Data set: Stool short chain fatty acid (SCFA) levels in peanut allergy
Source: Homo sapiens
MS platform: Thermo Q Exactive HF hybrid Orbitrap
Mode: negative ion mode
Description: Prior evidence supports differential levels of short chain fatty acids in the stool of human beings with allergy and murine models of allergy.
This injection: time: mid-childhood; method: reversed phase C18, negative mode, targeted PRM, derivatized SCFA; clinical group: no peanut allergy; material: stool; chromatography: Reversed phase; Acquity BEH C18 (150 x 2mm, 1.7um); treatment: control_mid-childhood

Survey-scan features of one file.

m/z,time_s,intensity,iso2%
181.016,366,6.3e3,-
296.053,366,5.8e3,-
261.135,366,5.5e3,-
244.888,366,4.5e3,-
348.954,366,4.1e3,-
173.118,366,4.0e3,-
303.938,366,3.9e3,-
342.948,366,3.8e3,-
226.070,366,3.8e3,-
320.887,366,5.3e3,-
236.759,366,4.7e3,-
438.874,366,4.0e3,-
153.996,367,6.1e3,-
266.079,367,5.0e3,-
244.154,367,4.3e3,-
410.046,367,3.8e3,-
420.860,367,4.0e3,-
197.081,367,3.9e3,-
402.899,367,3.8e3,-
289.890,367,4.0e3,-
255.882,368,4.1e3,-
341.906,368,3.8e3,-
169.833,368,8.8e3,-
393.850,368,4.3e3,-
283.929,368,4.1e3,-
303.074,368,5.4e3,-
248.891,368,4.6e3,-
389.892,369,3.8e3,-
198.113,369,3.8e3,-
296.089,369,1.2e4,-
157.872,369,8.1e3,-
268.008,369,6.6e3,-
210.950,369,4.6e3,-
259.014,369,4.7e3,-
225.062,369,4.1e3,-
154.014,370,1.8e4,-
168.923,370,4.4e3,-
394.137,370,4.0e3,-
263.150,370,8.4e3,-
284.925,370,4.3e3,-
